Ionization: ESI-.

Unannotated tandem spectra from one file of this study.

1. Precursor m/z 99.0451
m/z = 69.7498, 71.6831, 85.9534, 55.7308, 80.5106, 75.2948
INTENSITY = 100.0, 19.4, 12.4, 12.2, 11.5, 11.0

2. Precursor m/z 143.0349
m/z = 69.7596, 114.9513, 50.8934, 63.8800, 63.8298, 50.2516, 60.1925, 70.4435, 81.8375, 52.3632, 112.3476
INTENSITY = 100.0, 57.6, 17.2, 16.3, 15.8, 15.7, 14.9, 14.7, 14.6, 14.6, 14.5

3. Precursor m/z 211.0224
m/z = 99.0451, 61.9878, 167.0324, 66.9169
INTENSITY = 100.0, 28.3, 9.9, 5.5

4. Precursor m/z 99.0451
m/z = 99.0452, 71.0133, 51.9805
INTENSITY = 100.0, 83.4, 62.6

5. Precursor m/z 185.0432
m/z = 117.0556, 71.0495, 140.9000, 139.8729, 156.8948, 134.9257
INTENSITY = 100.0, 13.2, 3.7, 3.7, 3.1, 2.4

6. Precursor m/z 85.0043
m/z = 85.0043, 71.6717, 83.3418, 51.2678
INTENSITY = 100.0, 31.5, 12.4, 12.0

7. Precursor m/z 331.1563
m/z = 69.9296, 322.9073, 63.8937, 256.0623
INTENSITY = 100.0, 14.3, 13.0, 12.1

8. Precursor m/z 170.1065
m/z = 114.9517, 142.9464, 153.0797, 98.9565, 170.1064, 72.0085, 113.9550, 66.0219, 103.0584
INTENSITY = 100.0, 44.8, 36.5, 32.5, 21.2, 15.2, 8.9, 3.2, 2.8

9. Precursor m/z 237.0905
m/z = 169.1030, 152.0761, 72.0088, 69.9288, 237.0896
INTENSITY = 100.0, 19.7, 6.7, 3.4, 3.3

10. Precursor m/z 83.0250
m/z = 83.0249, 68.0012, 70.6262, 70.0551
INTENSITY = 100.0, 9.9, 1.3, 1.2

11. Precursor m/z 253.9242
m/z = 61.9879, 71.6865, 181.1984, 90.7527, 89.4493, 109.5546, 149.1639
INTENSITY = 100.0, 3.8, 3.4, 3.2, 3.0, 2.8, 2.8

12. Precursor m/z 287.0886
m/z = 242.0864, 152.0545, 126.0390, 241.0831, 69.9278, 242.1120
INTENSITY = 100.0, 5.6, 4.0, 2.7, 1.9, 1.1

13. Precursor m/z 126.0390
m/z = 126.0387, 69.4758, 70.6562, 54.6668, 96.7689, 58.5846, 59.4228
INTENSITY = 100.0, 54.9, 33.1, 7.9, 7.6, 7.2, 6.8

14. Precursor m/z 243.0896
m/z = 61.9878, 154.9477, 197.9061, 51.0744, 91.8598, 72.9675, 77.0392, 207.7811
INTENSITY = 100.0, 86.6, 13.0, 5.0, 4.9, 4.7, 4.6, 4.4

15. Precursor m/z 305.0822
m/z = 71.1031, 61.9878, 118.2397, 85.2191, 85.4301, 70.7655, 127.0531, 95.1593, 51.7350
INTENSITY = 100.0, 34.8, 33.5, 31.6, 31.0, 30.4, 28.3, 27.5, 26.7

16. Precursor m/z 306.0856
m/z = 61.9879, 70.0345, 51.3433, 149.3591, 230.5930, 64.6932, 250.6655, 272.5522
INTENSITY = 100.0, 16.5, 2.4, 2.4, 2.4, 2.3, 2.3, 2.3

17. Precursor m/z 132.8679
m/z = 132.8685, 115.9210, 100.9337, 120.9627, 101.1052, 114.9887, 66.9808, 52.9686, 76.8893
INTENSITY = 100.0, 77.8, 26.0, 4.7, 3.9, 3.5, 3.4, 3.3, 3.1

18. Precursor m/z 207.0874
m/z = 162.9827, 118.9929, 127.8698, 87.9251, 103.9202, 125.8727, 61.9879, 101.9405, 75.0028, 104.9277, 162.8392, 106.9435, 88.9331, 118.9435
INTENSITY = 100.0, 77.1, 52.2, 47.2, 46.2, 36.7, 22.6, 20.4, 20.3, 12.0, 10.2, 8.6, 6.2, 6.1

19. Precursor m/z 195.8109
m/z = 61.9879, 160.8420, 195.8109, 140.9511, 96.9615, 103.9200, 112.9563, 168.9460, 124.0762, 124.9569, 152.9514, 57.0506, 187.1328
INTENSITY = 100.0, 43.6, 21.4, 17.1, 11.6, 8.6, 7.1, 5.4, 2.0, 1.6, 1.5, 1.4, 1.3

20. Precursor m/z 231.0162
m/z = 151.0594, 150.0560, 231.0161, 107.0375, 187.9415, 129.9361, 79.9570, 175.9414, 142.9440, 222.9380, 61.9879, 52.9878, 102.0761, 99.9248
INTENSITY = 100.0, 41.3, 37.6, 4.7, 3.5, 3.3, 2.5, 2.2, 1.6, 1.2, 1.2, 1.2, 1.1, 1.1

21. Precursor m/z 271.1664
m/z = 201.1954, 86.0143, 116.9096, 97.9343, 180.2032, 66.0988
INTENSITY = 100.0, 92.6, 89.9, 88.2, 87.2, 79.8

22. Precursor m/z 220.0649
m/z = 220.0647, 129.8672, 84.9818, 172.0617, 128.0709, 51.9968
INTENSITY = 100.0, 29.3, 25.0, 23.1, 21.5, 20.7

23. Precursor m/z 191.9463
m/z = 61.9880, 163.9515, 69.0894, 191.9462
INTENSITY = 100.0, 13.8, 8.7, 1.7

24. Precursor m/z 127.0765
m/z = 69.7551, 62.6470, 101.8016, 58.3784, 84.1974
INTENSITY = 100.0, 14.0, 13.5, 12.7, 12.5

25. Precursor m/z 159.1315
m/z = 69.0472, 99.9540, 115.0762, 118.1097
INTENSITY = 100.0, 6.7, 6.6, 5.5

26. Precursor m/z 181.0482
m/z = 181.0483, 155.0690, 69.8991, 115.0761, 140.0179, 96.9601, 61.9879, 63.9936, 138.0188
INTENSITY = 100.0, 31.2, 16.7, 7.4, 5.1, 3.7, 3.2, 3.2, 3.1

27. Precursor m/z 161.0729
m/z = 115.0764, 117.0812, 161.0709
INTENSITY = 100.0, 78.7, 51.2

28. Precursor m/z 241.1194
m/z = 99.9258, 145.0616, 197.9988, 241.1189, 100.9335, 197.1291, 103.9199, 127.0515, 83.9307, 82.0294, 181.0484, 141.9363, 154.0102, 149.0632
INTENSITY = 100.0, 27.9, 27.4, 11.5, 8.1, 7.8, 4.8, 4.5, 3.9, 3.2, 3.1, 2.8, 2.3, 2.3

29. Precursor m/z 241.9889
m/z = 241.9890, 69.0562, 197.9990, 99.9258, 215.0236, 141.9363, 103.9202, 160.9766, 149.9125, 61.9879, 154.0089, 100.9336, 155.9884, 147.9106
INTENSITY = 100.0, 77.1, 67.0, 48.0, 27.7, 17.6, 10.8, 8.1, 6.0, 5.9, 5.8, 5.5, 5.4, 4.9

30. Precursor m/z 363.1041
m/z = 69.9331, 211.8529, 72.9938, 313.3120
INTENSITY = 100.0, 17.6, 15.3, 15.1

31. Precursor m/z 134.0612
m/z = 71.7066, 99.9257, 71.6881, 134.0603, 85.6280, 116.5248, 82.3310, 61.7580, 71.1490, 52.5155, 104.7356, 53.4485, 87.9224
INTENSITY = 100.0, 80.5, 71.7, 55.8, 53.1, 52.1, 50.1, 49.7, 49.2, 48.7, 48.6, 48.1, 44.8

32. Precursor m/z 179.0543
m/z = 135.0646, 179.0544, 134.0610, 134.9879, 133.0488, 90.9980
INTENSITY = 100.0, 65.8, 15.7, 4.2, 4.1, 2.9

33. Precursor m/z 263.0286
m/z = 61.9879, 178.0513, 145.0616, 263.0282, 112.8832, 90.1216, 135.8806, 56.9892
INTENSITY = 100.0, 22.4, 10.8, 2.7, 2.3, 2.2, 2.2, 2.2

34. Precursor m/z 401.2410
m/z = 61.9879, 327.3984, 128.0821, 58.0868
INTENSITY = 100.0, 3.9, 3.9, 3.4

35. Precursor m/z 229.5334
m/z = 79.9571, 199.0063, 185.9987, 150.0559, 181.8972, 119.0503, 185.8846, 80.9650, 149.9021, 152.9602, 67.9726, 65.0624
INTENSITY = 100.0, 27.2, 10.7, 10.6, 6.1, 4.3, 3.8, 3.6, 2.6, 2.5, 2.5, 2.5

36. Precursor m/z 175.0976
m/z = 146.9611, 118.9661, 175.0974, 75.0084, 61.9880, 72.9927
INTENSITY = 100.0, 39.5, 12.1, 11.2, 3.4, 2.2

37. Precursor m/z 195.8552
m/z = 61.9880, 160.8423, 140.9512, 103.9201, 96.9611, 112.9563, 127.0761, 134.8655, 195.8555, 168.9467, 152.9514, 167.0690, 169.0843
INTENSITY = 100.0, 27.1, 12.0, 10.2, 9.3, 6.7, 4.7, 4.3, 4.3, 2.0, 1.6, 1.3, 1.2

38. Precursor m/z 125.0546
m/z = 69.7339, 96.0515, 95.0448, 73.8432, 71.0745, 87.4519, 62.8583, 86.5545, 63.8212
INTENSITY = 100.0, 33.3, 22.5, 16.0, 14.8, 14.8, 14.0, 13.7, 13.2

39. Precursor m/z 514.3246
m/z = 61.9879
INTENSITY = 100.0

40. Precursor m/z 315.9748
m/z = 151.0398, 230.9967, 219.8444, 112.9855, 136.0763, 169.8786, 210.7666, 108.9601, 254.9465, 216.9352, 123.9767
INTENSITY = 100.0, 53.8, 4.1, 2.6, 2.4, 1.9, 1.7, 1.7, 1.7, 1.6, 1.5

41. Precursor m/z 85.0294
m/z = 85.0290, 63.2382, 79.2237, 78.1907, 70.6914
INTENSITY = 100.0, 60.7, 57.9, 54.6, 54.3

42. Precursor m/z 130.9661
m/z = 118.9664, 90.9712, 70.0739
INTENSITY = 100.0, 7.6, 4.4

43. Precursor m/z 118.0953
m/z = 118.0950, 69.9568, 100.9255, 60.0348, 75.9705
INTENSITY = 100.0, 34.4, 8.7, 6.0, 5.6

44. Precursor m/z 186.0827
m/z = 118.0952, 107.0500, 79.9572, 99.9256, 98.9543, 56.9732, 58.9899
INTENSITY = 100.0, 31.1, 12.1, 2.0, 1.9, 1.8, 1.7

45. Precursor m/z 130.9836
m/z = 118.9664, 90.9712, 70.2164, 102.9894
INTENSITY = 100.0, 5.8, 2.2, 1.0

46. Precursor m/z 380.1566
m/z = 61.9879, 300.1597, 79.9572, 122.0370, 69.9335, 96.9695, 80.9651, 123.0448, 208.1084, 143.1197, 78.9591, 270.8710, 185.1905
INTENSITY = 100.0, 50.7, 17.1, 7.3, 7.2, 6.4, 1.2, 1.2, 1.2, 1.1, 1.1, 1.0, 1.0

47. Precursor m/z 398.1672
m/z = 61.9879, 71.7176, 231.3232, 50.8400, 178.4813, 149.8612, 112.6781, 56.0243, 74.2233, 154.6293
INTENSITY = 100.0, 8.6, 5.3, 5.2, 5.1, 5.0, 4.8, 4.8, 4.7, 4.1

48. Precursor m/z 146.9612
m/z = 118.9663, 69.9338, 90.9713, 102.9490, 97.1188, 108.8917, 110.1127
INTENSITY = 100.0, 44.2, 13.8, 11.5, 9.6, 2.4, 2.0

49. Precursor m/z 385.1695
m/z = 96.9600, 385.1695
INTENSITY = 100.0, 70.9

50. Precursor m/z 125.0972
m/z = 114.9514, 80.0556, 66.2547, 50.6269, 71.7121, 66.5014, 62.3030, 53.5785, 65.2185
INTENSITY = 100.0, 24.1, 24.0, 23.6, 23.1, 23.0, 22.1, 21.5, 20.1

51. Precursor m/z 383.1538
m/z = 96.9600, 383.1535
INTENSITY = 100.0, 64.8

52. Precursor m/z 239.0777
m/z = 221.0670, 239.0783, 183.9132, 203.0565, 152.9675, 181.8971, 223.0467, 103.9201
INTENSITY = 100.0, 17.0, 9.8, 7.4, 7.3, 5.2, 3.4, 1.3

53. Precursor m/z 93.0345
m/z = 93.0344, 71.7131, 71.4641, 71.0297
INTENSITY = 100.0, 1.2, 1.1, 0.9

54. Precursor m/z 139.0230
m/z = 139.0233, 109.0248, 108.0217
INTENSITY = 100.0, 70.8, 2.3

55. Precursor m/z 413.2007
m/z = 96.9600, 413.2009, 70.2308
INTENSITY = 100.0, 66.6, 1.6

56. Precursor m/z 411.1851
m/z = 96.9600, 411.1849, 69.7785
INTENSITY = 100.0, 59.0, 2.6

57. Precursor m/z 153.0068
m/z = 123.0088, 153.0065, 95.0135, 112.9560, 64.9452, 69.0087, 140.9512, 96.9606, 61.9878, 54.0110
INTENSITY = 100.0, 67.0, 29.3, 26.5, 7.2, 5.9, 5.7, 5.5, 5.4, 3.9

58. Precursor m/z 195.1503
m/z = 61.9880, 160.8420, 177.1400, 103.9202, 106.0534, 130.9923, 195.1493, 78.9884, 104.9287
INTENSITY = 100.0, 31.6, 20.5, 19.2, 11.1, 11.1, 7.3, 5.9, 5.7

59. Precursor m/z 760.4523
m/z = 69.8535, 156.2043, 757.9283, 231.5514, 61.7069, 76.3576, 97.2106, 76.3524, 205.0579, 234.4949, 63.3700, 56.8587, 173.6906, 213.3973
INTENSITY = 100.0, 16.2, 14.0, 13.8, 13.7, 13.6, 12.9, 12.9, 12.7, 12.6, 12.2, 12.0, 11.8, 11.6

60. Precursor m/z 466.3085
m/z = 74.0245, 466.3076, 404.3087, 327.9265
INTENSITY = 100.0, 93.4, 2.4, 1.1

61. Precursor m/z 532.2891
m/z = 464.3020, 74.0245, 532.2862, 486.2810, 402.3018, 61.9877, 468.2698, 400.2849, 224.1123
INTENSITY = 100.0, 91.9, 17.2, 8.6, 3.4, 2.2, 2.2, 2.0, 1.4

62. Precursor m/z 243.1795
m/z = 243.1795, 226.1530, 182.1629, 146.9615, 174.9567, 61.9878
INTENSITY = 100.0, 43.7, 33.0, 19.6, 8.0, 5.2

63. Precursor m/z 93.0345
m/z = 93.0345, 74.9905, 76.9873, 65.0393, 62.0290
INTENSITY = 100.0, 15.1, 10.0, 2.5, 1.7

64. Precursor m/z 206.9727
m/z = 162.9831, 118.9932, 206.9730, 75.0031, 94.9930
INTENSITY = 100.0, 65.1, 18.6, 14.3, 1.5

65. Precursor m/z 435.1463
m/z = 96.9600, 367.1588, 435.1448, 367.1962, 316.8185
INTENSITY = 100.0, 98.8, 1.6, 1.3, 1.0

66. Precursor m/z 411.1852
m/z = 96.9600, 411.1851
INTENSITY = 100.0, 65.9

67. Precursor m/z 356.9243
m/z = 70.2409, 66.5784, 95.3245, 65.7502, 131.2493, 154.2132, 50.7255, 116.9847, 233.6565, 189.5602, 270.7107
INTENSITY = 100.0, 20.6, 19.7, 18.7, 18.5, 18.2, 17.3, 17.2, 17.1, 17.0, 15.2

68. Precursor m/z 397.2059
m/z = 96.9600, 397.2056
INTENSITY = 100.0, 68.2

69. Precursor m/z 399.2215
m/z = 399.2214, 96.9600, 69.7676
INTENSITY = 100.0, 58.4, 1.4

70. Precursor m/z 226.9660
m/z = 130.9838, 158.9787, 114.9888, 102.9889, 86.9938, 70.9985, 131.9847, 159.9798, 132.9811, 160.9759
INTENSITY = 100.0, 90.8, 30.6, 11.7, 10.5, 7.0, 5.1, 4.3, 3.5, 2.8

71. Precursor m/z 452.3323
m/z = 74.0245, 452.3321, 61.9878, 389.3266, 118.9135, 383.2474, 261.2291, 212.0649
INTENSITY = 100.0, 86.8, 2.4, 2.1, 1.6, 1.5, 1.5, 1.5

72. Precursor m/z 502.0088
m/z = 61.9879
INTENSITY = 100.0

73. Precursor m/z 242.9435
m/z = 146.9613, 174.9559, 68.8593, 118.9659, 57.4746, 233.3743, 217.7075
INTENSITY = 100.0, 95.6, 84.4, 7.6, 4.1, 3.9, 3.4

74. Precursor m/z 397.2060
m/z = 397.2058, 96.9600, 68.8956, 102.9332
INTENSITY = 100.0, 63.4, 8.5, 0.8

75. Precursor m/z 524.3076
m/z = 61.9879, 168.9071, 70.6606
INTENSITY = 100.0, 2.6, 1.1

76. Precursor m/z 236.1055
m/z = 101.9409, 145.9307, 236.1075, 102.9488, 103.9201, 146.9386, 87.9252, 88.9331, 106.9436, 192.1151, 177.0921, 190.9281, 123.9462, 190.1001
INTENSITY = 100.0, 99.4, 88.2, 79.9, 69.6, 69.2, 64.6, 54.8, 45.8, 26.8, 24.8, 10.9, 8.5, 6.8

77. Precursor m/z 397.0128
m/z = 328.1192, 283.2406, 61.9735, 102.9336, 125.0056
INTENSITY = 100.0, 97.9, 95.8, 90.9, 86.2

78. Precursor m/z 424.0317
m/z = 61.9880, 227.2021
INTENSITY = 100.0, 4.3

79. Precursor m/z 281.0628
m/z = 281.0625, 265.0312, 187.0374, 261.0561, 178.0046, 96.9600, 207.0434, 167.0306, 245.0250, 191.0120, 241.0502, 69.9875, 157.0106, 119.0299
INTENSITY = 100.0, 67.7, 56.1, 47.9, 28.8, 9.8, 8.3, 7.0, 6.7, 6.4, 6.3, 5.8, 5.5, 3.6

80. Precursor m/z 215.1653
m/z = 122.8942, 186.8976, 59.0134, 168.8871, 61.9880, 215.1649, 125.8732, 169.1601
INTENSITY = 100.0, 60.5, 52.7, 18.6, 16.9, 12.0, 10.4, 3.0

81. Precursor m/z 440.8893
m/z = 69.0000, 174.9561, 111.0336, 401.0643
INTENSITY = 100.0, 8.7, 6.7, 6.6

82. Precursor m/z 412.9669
m/z = 168.9895, 69.9841, 218.9864, 368.9766, 118.9926, 360.7301, 369.3834, 229.7893, 233.9792, 54.0804
INTENSITY = 100.0, 30.5, 19.5, 8.1, 6.4, 5.6, 5.3, 5.2, 5.0, 4.2

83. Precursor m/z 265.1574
m/z = 96.9601, 78.9589, 68.8970, 245.0244
INTENSITY = 100.0, 65.7, 13.6, 1.0

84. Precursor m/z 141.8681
m/z = 141.8681, 69.0300, 70.0497, 69.8995, 134.8374, 85.9247, 60.9486, 136.0550, 86.9133, 84.0008, 66.9964, 79.0444, 118.9220, 57.9344
INTENSITY = 100.0, 20.8, 8.2, 6.5, 1.5, 1.5, 1.4, 1.4, 1.3, 1.3, 1.3, 1.3, 1.3, 1.3

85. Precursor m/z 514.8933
m/z = 174.9562, 242.9433, 146.9611, 104.9537, 69.9487, 112.9851, 112.0308, 149.9061, 433.7401
INTENSITY = 100.0, 34.1, 29.4, 16.4, 5.7, 4.1, 3.7, 3.7, 3.5

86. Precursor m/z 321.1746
m/z = 80.9651, 69.8912, 79.9571, 63.9619, 78.9589, 164.1750
INTENSITY = 100.0, 41.4, 37.9, 29.2, 8.7, 5.8

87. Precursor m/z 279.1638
m/z = 279.1640, 96.9602
INTENSITY = 100.0, 98.7

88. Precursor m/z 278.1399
m/z = 278.1405, 180.0671, 96.9601, 190.0883, 150.0690, 79.9571, 260.1304, 76.1022, 122.1181, 134.8650
INTENSITY = 100.0, 26.3, 12.7, 4.7, 3.8, 3.2, 2.9, 2.2, 2.2, 2.2

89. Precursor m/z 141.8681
m/z = 141.8683, 68.9099, 107.9939, 130.1288
INTENSITY = 100.0, 66.5, 2.8, 2.6

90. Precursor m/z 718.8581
m/z = 92.9279, 94.9250, 270.7983, 268.8007, 152.8833, 210.8419, 150.8863, 70.0627, 96.9217, 266.8026, 272.7939, 102.9566, 328.7561, 208.8450
INTENSITY = 100.0, 68.1, 21.3, 17.0, 16.9, 14.6, 11.6, 10.0, 8.6, 8.2, 7.9, 7.8, 7.8, 7.4

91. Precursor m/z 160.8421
m/z = 69.9593, 61.9878, 79.9337, 110.9304
INTENSITY = 100.0, 73.5, 13.4, 12.7
